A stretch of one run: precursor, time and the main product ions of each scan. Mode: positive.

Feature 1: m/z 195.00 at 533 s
79.0540  0.20
97.0634  0.45
121.0222  0.25
135.0780  0.53
135.1091  1.00
149.0916  0.70
163.0838  0.44
165.0718  0.59
167.0663  0.44

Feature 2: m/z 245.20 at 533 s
68.0590  1.00

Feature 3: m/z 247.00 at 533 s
55.0538  0.05
79.0572  0.03
83.0865  0.07
97.1006  0.09
125.0538  0.03
125.0956  0.21
135.0845  0.02
153.0912  0.04
171.1004  0.33
193.1237  0.02
204.0569  0.04
204.0932  0.03
211.1270  0.06
229.1439  1.00
232.1020  0.05

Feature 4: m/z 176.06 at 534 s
65.0388  1.00

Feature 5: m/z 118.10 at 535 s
55.9342  0.26
56.0486  0.07
56.9393  0.04
57.9326  0.05
58.0645  1.00
59.0722  0.27
59.9329  0.05
71.9293  0.47
72.0783  0.03
72.9371  0.92
76.9255  0.02
76.9317  0.05
89.9392  0.17
89.9501  0.02

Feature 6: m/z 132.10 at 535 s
55.9344  0.13
56.9350  0.06
62.9295  0.33
72.9348  0.63
73.9354  0.33
73.9472  0.07
89.9419  0.04
90.9020  1.00
90.9413  0.30
103.9535  0.04
113.9522  0.13

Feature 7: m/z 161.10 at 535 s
55.9351  0.52
72.9317  0.07
73.9272  0.20
74.9276  0.14
74.9367  0.07
105.0646  0.24
115.0548  0.25
133.0634  0.14
143.0785  0.09
161.0995  1.00

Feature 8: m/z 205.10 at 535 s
55.0173  0.07
77.0396  0.04
79.0541  0.22
115.0564  0.05
116.0571  0.11
117.0621  0.05
128.0636  0.08
131.0844  0.26
133.9109  0.12
141.0612  0.06
145.0948  0.06
146.0664  0.30
149.0271  0.82
149.0594  0.18
153.0669  0.06
154.0806  0.25
159.1160  0.71
187.1091  1.00

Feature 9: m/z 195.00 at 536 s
67.0509  0.68
69.0689  0.09
77.0433  0.09
79.0547  0.74
93.0663  0.30
121.0643  0.23
125.0674  0.35
139.0691  0.49
149.0602  0.89
153.0923  0.52
163.0723  1.00
167.0684  0.14

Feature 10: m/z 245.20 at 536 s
113.9658  1.00

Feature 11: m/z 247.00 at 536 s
55.0523  0.03
97.1007  0.04
107.0803  0.03
125.0968  0.16
143.0729  0.04
153.0931  0.02
171.0993  0.22
205.9093  0.03
229.0917  0.03
229.1409  1.00
232.1038  0.05

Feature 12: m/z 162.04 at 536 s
70.0640  0.10
70.0686  0.06
73.0279  1.00
116.0681  0.43
120.0779  0.03
133.0687  0.08
147.1034  0.16

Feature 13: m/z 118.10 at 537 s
55.9344  0.22
58.0644  1.00
59.0714  0.28
71.9293  0.27
72.9363  0.97
76.9257  0.03
89.9390  0.16
100.9412  0.02

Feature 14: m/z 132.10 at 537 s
55.9373  0.21
56.9346  0.04
62.9291  0.34
71.9284  0.47
71.9449  0.08
72.9285  0.12
72.9355  0.64
72.9451  0.12
73.9375  0.69
77.0335  0.04
86.0932  0.09
89.9367  0.76
90.9028  1.00
90.9376  0.41
103.9541  0.19
113.9576  0.26

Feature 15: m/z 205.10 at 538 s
91.0529  0.31
115.0557  0.47
118.0678  0.36
130.9256  1.00
132.9027  0.38
144.0816  0.39
145.1068  0.13
146.0623  0.13
149.0233  0.40
159.1149  0.28
171.9579  0.29

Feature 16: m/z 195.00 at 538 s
77.0399  0.40
81.0725  0.15
91.0519  0.16
93.0675  0.79
95.0477  0.32
108.0628  0.34
120.0581  0.36
121.0626  0.32
121.0773  0.41
124.0530  0.27
149.0983  1.00
153.0888  0.72
153.1064  0.41
163.0750  0.31
167.0731  0.64
177.0896  0.22

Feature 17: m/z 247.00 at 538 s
55.0531  0.06
55.0634  0.02
67.0527  0.04
97.1007  0.08
125.0597  0.04
125.0960  0.13
143.1014  0.06
171.1060  0.20
204.0625  0.07
229.1433  1.00
232.1048  0.10
247.0013  0.05

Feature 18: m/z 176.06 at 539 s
148.0735  1.00

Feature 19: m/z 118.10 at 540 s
55.9340  0.29
58.0648  1.00
59.0725  0.30
59.9288  0.06
71.9287  0.40
72.9366  0.86
89.9340  0.05
89.9413  0.18

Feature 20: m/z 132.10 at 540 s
55.9331  0.26
62.9265  0.24
62.9347  0.06
71.9297  0.52
72.9340  1.00
73.9375  0.42
89.9368  0.09
90.9018  0.93
90.9372  0.14
90.9783  0.04
103.9599  0.08
113.9582  0.12

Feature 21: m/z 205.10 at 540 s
115.0548  0.43
128.0583  0.60
135.0756  0.15
146.0606  0.97
148.9310  0.65
149.0216  1.00

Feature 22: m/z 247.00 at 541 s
55.0520  0.06
69.0319  0.03
81.0736  0.03
93.0710  0.04
97.0662  0.04
125.0940  0.10
143.0699  0.07
171.0996  0.23
201.0838  0.03
204.0576  0.04
204.0676  0.07
205.9985  0.04
229.1432  1.00
232.0976  0.42

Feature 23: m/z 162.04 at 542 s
70.0642  0.08
73.0280  1.00
98.9641  0.06
116.0719  0.39
130.9523  0.06
144.0656  0.04

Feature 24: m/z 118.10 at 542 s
55.9328  0.29
56.9403  0.08
58.0648  1.00
59.0723  0.27
71.9278  0.25
72.9370  0.79
76.9318  0.05
89.9372  0.30

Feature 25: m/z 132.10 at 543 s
55.9334  0.07
62.9301  0.15
71.9273  0.21
72.9354  0.44
73.9376  0.40
89.9365  0.24
90.9019  1.00
90.9418  0.36

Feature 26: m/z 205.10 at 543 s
55.9314  0.13
91.0532  0.33
130.9229  0.30
131.0807  1.00
141.0614  0.62
143.0744  0.42
145.9088  0.21
155.0592  0.65

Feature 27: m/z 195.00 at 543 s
77.0409  0.08
121.0574  0.29
132.8978  0.10
136.0496  0.20
140.0472  0.10
149.0656  0.21
153.1335  0.11
163.0750  1.00
167.0740  0.11
177.0892  0.46

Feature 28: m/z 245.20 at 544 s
144.8706  1.00

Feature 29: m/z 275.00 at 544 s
72.9414  1.00

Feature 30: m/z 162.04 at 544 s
55.9332  0.06
70.0657  0.09
73.0284  1.00
116.0692  0.57
144.0703  0.10

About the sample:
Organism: Mus musculus
Mass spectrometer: ABI Sciex 5600 TripleTOF
Genotype: Ahr heterozygous (Ahr+/-)
Material: serum
Treatment: none (chow diet)
This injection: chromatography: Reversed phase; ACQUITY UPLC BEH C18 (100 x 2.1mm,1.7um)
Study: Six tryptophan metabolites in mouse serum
